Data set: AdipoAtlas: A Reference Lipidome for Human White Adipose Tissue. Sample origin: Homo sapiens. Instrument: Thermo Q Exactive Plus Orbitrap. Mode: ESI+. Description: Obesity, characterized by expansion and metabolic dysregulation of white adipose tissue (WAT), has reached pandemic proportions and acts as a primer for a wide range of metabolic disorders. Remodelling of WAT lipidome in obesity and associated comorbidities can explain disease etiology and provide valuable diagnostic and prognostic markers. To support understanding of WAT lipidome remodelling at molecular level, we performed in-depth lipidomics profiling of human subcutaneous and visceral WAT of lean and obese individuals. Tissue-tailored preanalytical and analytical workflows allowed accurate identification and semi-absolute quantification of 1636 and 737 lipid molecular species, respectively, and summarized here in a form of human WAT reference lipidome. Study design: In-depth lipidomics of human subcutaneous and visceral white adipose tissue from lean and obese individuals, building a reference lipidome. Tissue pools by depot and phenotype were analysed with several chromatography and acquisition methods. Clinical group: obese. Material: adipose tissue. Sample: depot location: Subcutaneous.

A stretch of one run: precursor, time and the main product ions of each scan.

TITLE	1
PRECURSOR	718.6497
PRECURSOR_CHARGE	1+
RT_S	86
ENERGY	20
56.925(6)|62.904(5)|
71.103(100)|89.060(14)|
117.091(6)|133.086(18)|
177.112(9)|227.200(9)|
255.232(11)|382.667(6)|
519.257(7)

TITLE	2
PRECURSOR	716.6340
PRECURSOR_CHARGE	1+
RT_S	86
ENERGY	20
59.050(16)|59.899(9)|
65.894(10)|73.029(12)|
87.044(10)|89.061(20)|
101.060(100)|117.091(15)|
119.085(11)|133.086(12)|
175.134(11)|227.201(26)|
640.458(12)

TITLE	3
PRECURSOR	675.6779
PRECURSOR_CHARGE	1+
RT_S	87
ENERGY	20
59.050(22)|68.082(8)|
87.045(15)|89.060(47)|
117.091(34)|118.096(9)|
133.086(51)|175.133(10)|
177.112(10)|186.197(9)|
227.201(100)|228.203(10)|
271.744(9)

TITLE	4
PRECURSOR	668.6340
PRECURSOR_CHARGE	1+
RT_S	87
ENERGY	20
59.050(50)|89.060(53)|
153.868(49)|199.132(84)|
227.201(100)|364.262(53)|
399.461(54)

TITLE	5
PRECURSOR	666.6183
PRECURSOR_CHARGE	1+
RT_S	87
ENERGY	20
59.050(100)|75.109(11)|
89.061(15)|115.076(14)|
117.091(57)|133.086(13)|
135.172(11)|175.133(31)|
244.285(10)|255.231(13)|
330.652(11)

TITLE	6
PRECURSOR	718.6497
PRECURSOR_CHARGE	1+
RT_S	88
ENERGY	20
74.024(21)|89.060(43)|
133.086(100)|177.112(29)|
184.073(30)|255.231(27)|
389.699(31)|417.831(24)|
457.997(25)

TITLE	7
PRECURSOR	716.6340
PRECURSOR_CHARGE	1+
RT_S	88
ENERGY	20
59.050(19)|66.046(6)|
71.099(23)|71.104(100)|
86.869(7)|87.045(7)|
89.060(10)|101.060(47)|
115.076(7)|133.086(9)|
177.113(7)|227.200(16)

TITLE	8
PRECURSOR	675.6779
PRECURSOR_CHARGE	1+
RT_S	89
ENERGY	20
59.050(37)|89.060(49)|
117.091(37)|118.095(14)|
133.086(62)|175.134(20)|
176.136(13)|177.112(23)|
227.201(100)

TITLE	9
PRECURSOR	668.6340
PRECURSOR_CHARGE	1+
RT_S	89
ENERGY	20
50.913(39)|133.086(64)|
170.851(50)|199.133(100)|
256.235(65)

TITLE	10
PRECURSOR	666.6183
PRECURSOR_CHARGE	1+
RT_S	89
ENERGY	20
59.050(100)|115.076(22)|
117.091(79)|118.095(16)|
133.086(16)|175.133(40)|
227.199(16)|233.175(17)|
369.170(16)|660.218(15)

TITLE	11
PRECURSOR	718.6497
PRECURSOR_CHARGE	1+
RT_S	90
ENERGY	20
89.060(46)|91.979(42)|
133.086(100)|165.077(34)|
285.145(43)|306.381(38)|
420.035(36)|607.188(51)|
636.082(47)

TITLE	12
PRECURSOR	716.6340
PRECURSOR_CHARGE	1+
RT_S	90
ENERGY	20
59.050(47)|89.060(36)|
101.060(100)|108.042(19)|
117.091(28)|133.086(38)|
177.111(19)|227.199(31)|
579.081(17)|617.293(16)

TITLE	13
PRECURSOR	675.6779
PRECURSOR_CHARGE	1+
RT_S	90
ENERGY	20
59.050(45)|89.060(61)|
115.075(16)|117.091(41)|
133.086(51)|175.133(19)|
177.112(22)|220.997(14)|
227.201(100)|227.737(19)|
587.686(17)

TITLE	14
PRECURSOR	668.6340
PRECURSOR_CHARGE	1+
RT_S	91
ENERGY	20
85.332(29)|93.961(30)|
97.705(100)|97.711(61)|
133.085(37)

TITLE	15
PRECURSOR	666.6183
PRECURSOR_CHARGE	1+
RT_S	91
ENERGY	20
57.034(19)|59.050(100)|
60.084(14)|76.886(13)|
95.055(13)|117.091(100)|
175.133(59)|177.112(18)|
227.200(20)|233.176(22)|
255.232(16)|337.045(15)|
472.966(14)|524.107(15)|
539.997(17)

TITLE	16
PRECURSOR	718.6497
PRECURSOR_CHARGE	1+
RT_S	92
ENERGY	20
84.101(38)|89.060(45)|
133.086(100)|137.105(34)|
177.112(41)|184.982(31)|
337.086(32)

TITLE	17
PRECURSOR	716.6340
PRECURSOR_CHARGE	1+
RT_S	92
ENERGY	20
59.050(56)|89.060(22)|
99.046(19)|101.060(100)|
117.091(39)|133.086(36)|
134.891(18)|152.145(16)|
184.009(20)|186.791(17)|
203.111(20)|227.201(20)|
343.751(18)|521.295(19)

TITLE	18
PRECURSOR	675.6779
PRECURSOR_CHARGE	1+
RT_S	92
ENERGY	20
59.050(19)|71.098(29)|
71.103(100)|89.060(12)|
96.017(7)|101.976(6)|
117.091(21)|126.831(8)|
133.086(11)|177.113(9)|
227.201(21)|350.901(7)|
392.218(7)|412.091(7)|
667.621(8)

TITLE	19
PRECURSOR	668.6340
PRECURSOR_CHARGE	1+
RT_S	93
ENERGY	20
89.061(76)|96.049(42)|
133.086(55)|141.975(47)|
176.023(49)|199.133(100)|
255.229(49)|264.864(47)|
270.017(50)|408.080(52)|
408.833(69)|478.127(54)

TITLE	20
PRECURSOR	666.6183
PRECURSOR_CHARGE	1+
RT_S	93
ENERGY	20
59.050(100)|60.951(14)|
117.091(77)|118.095(16)|
175.133(35)|233.176(15)|
255.231(21)|283.263(15)|
379.287(15)

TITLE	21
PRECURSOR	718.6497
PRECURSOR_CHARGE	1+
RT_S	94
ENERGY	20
54.032(61)|89.060(100)|
133.086(100)|197.245(68)|
280.799(67)|350.908(70)|
520.532(70)

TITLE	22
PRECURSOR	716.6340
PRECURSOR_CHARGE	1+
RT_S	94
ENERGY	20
59.050(52)|80.087(15)|
89.060(28)|101.060(100)|
117.092(30)|133.086(42)|
177.113(16)|179.133(15)|
263.901(14)|362.063(16)|
552.397(17)

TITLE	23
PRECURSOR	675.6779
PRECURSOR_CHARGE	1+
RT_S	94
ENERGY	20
59.050(80)|64.045(25)|
64.080(23)|74.051(27)|
86.901(26)|89.060(30)|
110.073(24)|117.091(100)|
133.086(48)|203.856(26)|
468.963(26)|533.479(26)|
600.722(36)|610.571(26)

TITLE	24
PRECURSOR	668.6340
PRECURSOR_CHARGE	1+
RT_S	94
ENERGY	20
71.097(19)|71.102(100)|
199.132(8)|215.127(9)|
223.152(6)|255.230(8)|
323.369(7)|369.289(7)|
369.795(6)|570.441(8)

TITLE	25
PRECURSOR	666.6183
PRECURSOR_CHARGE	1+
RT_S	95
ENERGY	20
59.050(100)|74.982(12)|
101.950(12)|117.091(69)|
133.086(14)|159.943(12)|
175.133(41)|233.175(22)|
235.962(12)

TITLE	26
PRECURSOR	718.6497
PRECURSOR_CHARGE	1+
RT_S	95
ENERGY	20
54.982(50)|89.060(100)|
133.086(85)|315.158(67)|
463.257(48)|485.681(63)|
543.149(61)

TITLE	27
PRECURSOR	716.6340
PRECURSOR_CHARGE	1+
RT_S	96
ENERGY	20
59.050(47)|89.060(41)|
101.060(100)|117.091(44)|
133.086(36)|177.112(35)|
227.201(38)|250.818(16)|
307.088(16)|351.701(17)|
571.717(20)

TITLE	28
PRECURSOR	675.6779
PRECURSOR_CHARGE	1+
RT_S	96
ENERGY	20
59.050(87)|92.036(33)|
117.091(100)|130.828(42)|
133.085(33)|136.976(34)|
176.138(40)|210.032(31)|
227.735(44)|227.755(59)|
291.349(33)|342.059(35)|
469.144(38)

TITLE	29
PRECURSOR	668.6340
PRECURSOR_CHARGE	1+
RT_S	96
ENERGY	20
129.889(77)|148.875(87)|
199.132(100)|220.263(75)|
414.885(94)

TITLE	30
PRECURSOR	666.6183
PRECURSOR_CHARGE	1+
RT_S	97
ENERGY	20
59.050(64)|67.914(7)|
71.100(100)|71.104(18)|
101.097(10)|115.076(11)|
117.091(45)|118.095(8)|
175.133(25)|183.044(7)|
211.189(7)|248.915(6)|
296.034(7)

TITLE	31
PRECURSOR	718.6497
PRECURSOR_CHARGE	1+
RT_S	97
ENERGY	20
73.029(69)|89.060(69)|
103.953(55)|133.086(100)|
188.928(53)|255.233(57)|
289.946(62)|289.977(57)|
675.688(59)

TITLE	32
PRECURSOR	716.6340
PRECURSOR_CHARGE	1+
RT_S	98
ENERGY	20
59.050(56)|89.060(31)|
99.081(20)|101.060(100)|
117.091(31)|119.071(17)|
133.086(27)|177.112(33)|
227.201(34)|273.236(15)

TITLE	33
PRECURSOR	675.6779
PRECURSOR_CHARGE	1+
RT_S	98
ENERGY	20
59.050(100)|89.060(51)|
100.851(28)|117.091(67)|
133.087(44)|142.189(35)|
175.132(34)|204.953(30)|
304.941(31)

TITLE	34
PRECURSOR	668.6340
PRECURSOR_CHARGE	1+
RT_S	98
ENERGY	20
50.940(45)|53.172(42)|
55.796(41)|56.490(42)|
64.075(41)|86.717(56)|
97.704(100)|97.710(96)|
160.829(45)|164.310(45)|
227.684(70)|316.565(46)

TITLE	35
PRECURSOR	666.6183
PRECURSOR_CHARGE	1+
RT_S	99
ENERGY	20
55.079(11)|59.050(100)|
87.045(13)|89.060(17)|
100.101(11)|115.075(14)|
117.091(73)|175.133(40)|
233.174(18)|516.157(14)|
580.077(13)

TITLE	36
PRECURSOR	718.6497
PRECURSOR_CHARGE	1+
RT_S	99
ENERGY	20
89.060(42)|91.067(29)|
117.091(40)|133.086(100)|
168.841(32)|543.061(28)

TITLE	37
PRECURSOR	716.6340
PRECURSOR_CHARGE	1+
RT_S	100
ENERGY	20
55.959(16)|59.050(52)|
89.061(32)|101.060(100)|
110.849(14)|117.091(26)|
133.086(42)|175.134(18)|
227.200(23)|323.128(17)|
445.815(18)|500.222(18)

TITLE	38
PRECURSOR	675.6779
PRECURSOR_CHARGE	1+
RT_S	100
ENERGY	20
59.050(100)|62.935(26)|
89.060(59)|117.091(85)|
140.835(27)|279.763(26)|
409.746(26)|429.177(25)

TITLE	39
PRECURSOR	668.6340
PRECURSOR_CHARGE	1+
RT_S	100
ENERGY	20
59.050(63)|87.045(60)|
120.878(47)|199.132(100)|
227.201(82)|240.282(49)|
311.687(41)|443.814(55)|
562.065(44)

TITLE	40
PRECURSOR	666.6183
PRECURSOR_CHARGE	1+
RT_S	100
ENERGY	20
59.050(100)|115.076(15)|
117.091(69)|175.133(31)|
233.174(16)|272.269(10)|
503.041(10)|655.431(10)
